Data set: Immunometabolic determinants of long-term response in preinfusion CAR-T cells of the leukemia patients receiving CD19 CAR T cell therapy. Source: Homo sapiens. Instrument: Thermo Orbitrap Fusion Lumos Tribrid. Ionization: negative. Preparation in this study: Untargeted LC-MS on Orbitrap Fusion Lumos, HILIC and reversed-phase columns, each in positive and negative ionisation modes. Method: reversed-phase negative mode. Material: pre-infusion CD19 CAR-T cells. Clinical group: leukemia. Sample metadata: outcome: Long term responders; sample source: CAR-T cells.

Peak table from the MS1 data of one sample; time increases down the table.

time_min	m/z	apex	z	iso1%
1.12	166.837	8.2e4	-	-
1.12	281.791	7.0e4	-	-
1.12	341.747	6.6e4	-	-
1.12	363.777	6.3e4	-	-
1.12	474.789	6.0e4	-	-
1.13	202.045	1.1e5	-	-
1.13	292.829	9.1e4	-	-
1.13	294.826	8.2e4	-	-
1.13	332.800	7.5e4	-	-
1.13	1066.328	6.9e4	1	41
1.13	278.859	6.8e4	-	-
1.13	397.709	6.3e4	-	-
1.13	210.843	6.3e4	-	-
1.13	412.788	5.8e4	-	-
1.13	350.788	5.4e4	-	-
1.13	414.785	5.3e4	-	-
1.14	152.885	1.4e5	-	-
1.14	268.802	1.4e5	-	-
1.14	270.799	8.7e4	-	-
1.14	266.805	7.9e4	-	-
1.14	352.785	7.1e4	-	-
1.14	274.841	6.8e4	-	-
1.14	338.837	6.1e4	-	-
1.14	190.863	5.6e4	-	-
1.14	394.800	5.1e4	-	-
1.15	113.000	2.1e5	-	-
1.15	328.806	9.4e4	-	-
1.15	410.744	5.6e4	-	-
1.15	279.794	5.4e4	-	-
1.16	339.750	1.2e5	-	-
1.17	112.986	3.0e5	-	-
1.17	200.967	6.9e4	-	-
1.17	411.655	5.0e4	-	-
1.18	174.888	2.2e5	-	-
1.18	587.032	2.1e5	1	15
1.18	316.855	8.2e4	-	-
1.18	254.854	6.6e4	-	-
1.19	241.794	9.8e4	-	-
1.19	176.885	9.0e4	-	-
1.19	347.076	6.9e4	-	-
1.19	226.086	6.2e4	-	-
1.19	233.861	5.9e4	-	-
1.19	334.796	5.3e4	-	-
1.20	113.000	2.3e5	-	-
1.20	231.864	2.0e5	-	-
1.20	243.791	8.9e4	-	-
1.20	172.868	7.3e4	-	-
1.21	163.847	2.4e5	-	-
1.21	186.866	1.5e5	-	-
1.21	170.871	1.0e5	-	-
1.21	203.843	1.0e5	-	-
1.21	126.881	9.1e4	-	-
1.21	129.868	7.4e4	-	-
1.21	499.963	7.0e4	-	-
1.21	128.878	6.7e4	-	-
1.21	104.954	6.1e4	-	-
1.21	612.963	5.3e4	-	-
1.21	496.707	5.3e4	-	-
1.22	420.023	2.7e5	-	-
1.22	114.934	2.6e5	-	-
1.22	442.004	2.4e5	-	-
1.22	118.927	1.7e5	-	-
1.22	308.099	1.1e5	-	-
1.22	617.005	1.0e5	-	-
1.22	245.043	9.6e4	-	-
1.22	607.916	5.8e4	-	-
1.22	213.873	5.6e4	-	-
1.22	236.888	5.5e4	-	-
1.22	614.961	5.3e4	-	-
1.22	552.961	5.3e4	-	-
1.23	559.046	3.7e5	1	17
1.23	431.105	3.5e5	1	18
1.23	202.099	3.4e5	-	-
1.23	777.162	3.0e5	1	25
1.23	421.971	2.6e5	1	11
1.23	159.861	2.5e5	-	-
1.23	555.004	2.4e5	-	-
1.23	202.103	2.2e5	-	-
1.23	736.139	2.1e5	1	37
1.23	493.004	2.0e5	1	15
1.23	839.163	1.7e5	-	-
1.23	557.001	1.6e5	-	-
1.23	513.061	1.5e5	-	-
1.23	503.033	1.5e5	-	-
1.23	390.033	1.4e5	-	-
1.23	201.352	1.4e5	-	-
1.23	722.121	1.4e5	-	-
1.23	433.004	1.4e5	-	-
1.23	808.286	1.1e5	-	-
1.23	399.068	1.1e5	-	-
1.23	517.005	1.1e5	-	-
1.23	519.027	9.9e4	-	-
1.23	549.957	9.0e4	-	-
1.23	784.121	8.8e4	-	-
1.23	119.947	8.6e4	-	-
1.23	837.119	8.4e4	-	-
1.23	787.191	8.4e4	-	-
1.23	772.116	8.3e4	-	-
1.23	428.002	8.3e4	-	-
1.23	529.056	7.8e4	-	-
1.23	579.209	7.5e4	-	-
1.23	132.868	7.4e4	-	-
1.23	861.145	7.2e4	-	-
1.23	579.005	7.2e4	-	-
1.23	537.064	7.0e4	-	-
1.23	794.097	7.0e4	-	-
1.23	477.085	6.7e4	-	-
1.23	259.817	6.6e4	-	-
1.23	835.120	6.2e4	-	-
1.23	523.934	5.8e4	-	-
1.23	181.948	5.7e4	-	-
1.23	461.963	5.6e4	-	-
1.23	490.963	5.3e4	-	-
1.23	519.003	5.2e4	-	-
1.23	560.992	5.2e4	-	-
1.23	443.035	5.2e4	-	-
1.23	463.981	5.2e4	-	-
1.23	724.120	5.1e4	-	-
1.23	585.934	5.1e4	-	-
1.23	576.986	5.1e4	-	-
1.23	194.902	5.0e4	-	-
1.24	201.685	3.7e5	-	-
1.24	429.059	3.5e5	-	-
1.24	507.074	2.7e5	1	16
1.24	409.097	2.4e5	1	16
1.24	781.204	1.8e5	-	-
1.24	505.946	1.8e5	-	-
1.24	202.042	1.8e5	-	-
1.24	491.998	1.7e5	-	-
1.24	187.874	1.4e5	-	-
1.24	527.975	1.4e5	1	31
1.24	523.090	1.3e5	-	-
1.24	751.214	1.2e5	-	-
1.24	508.014	1.2e5	1	41
1.24	741.186	1.2e5	-	-
1.24	497.986	1.2e5	-	-
1.24	201.072	1.1e5	-	-
1.24	487.957	1.0e5	1	48
1.24	279.768	9.1e4	-	-
1.24	277.771	8.8e4	-	-
1.24	505.030	8.5e4	-	-
1.24	469.969	8.1e4	-	-
1.24	699.222	7.7e4	-	-
1.24	385.100	6.8e4	-	-
1.24	589.975	6.6e4	-	-
1.24	457.051	6.5e4	-	-
1.24	498.992	6.4e4	-	-
1.24	529.923	6.4e4	-	-
1.24	152.003	5.9e4	-	-
1.24	803.186	5.8e4	-	-
1.24	146.966	5.5e4	-	-
1.24	256.847	5.2e4	-	-
1.24	461.068	5.2e4	-	-
1.24	525.931	5.2e4	-	-
1.25	202.475	2.7e5	3	53
1.25	255.823	2.0e5	-	-
1.25	557.081	1.8e5	-	-
1.25	118.927	1.8e5	-	-
1.25	189.871	1.2e5	-	-
1.25	219.846	9.6e4	-	-
1.25	211.831	9.2e4	-	-
1.25	165.844	8.1e4	-	-
1.25	632.206	7.7e4	-	-
1.25	121.030	6.9e4	-	-
1.25	617.961	6.5e4	-	-
1.25	550.963	6.3e4	-	-
1.25	134.866	5.9e4	-	-
1.26	161.850	2.7e5	-	-
1.26	112.999	2.1e5	-	-
1.26	257.820	1.9e5	-	-
1.26	343.995	1.3e5	-	-
1.26	219.863	1.0e5	-	-
1.26	102.957	9.9e4	-	-
1.27	473.593	6.8e4	-	-
1.27	244.898	6.4e4	-	-
1.27	197.820	5.6e4	-	-
1.27	254.853	5.5e4	-	-
1.27	970.174	5.1e4	-	-
1.28	111.020	1.2e5	-	-
1.28	686.016	9.5e4	-	-
1.28	694.964	8.4e4	1	71
1.28	748.016	8.3e4	-	-
1.28	332.031	7.4e4	-	-
1.28	696.045	6.2e4	-	-
1.29	658.987	3.3e5	1	26
1.29	574.060	1.5e5	1	23
1.29	726.035	1.0e5	-	-
1.29	727.983	5.1e4	-	-
1.30	241.892	2.9e5	-	-
1.30	114.934	2.8e5	-	-
1.30	254.927	5.9e4	-	-
1.31	164.957	3.7e5	-	-
1.31	197.904	2.6e5	-	-
1.32	126.905	1.2e5	-	-
1.33	222.812	7.3e4	-	-
1.33	251.822	6.9e4	-	-
1.33	232.945	5.3e4	-	-
1.34	220.815	2.5e5	-	-
1.34	218.818	2.4e5	-	-
1.34	136.910	8.5e4	-	-
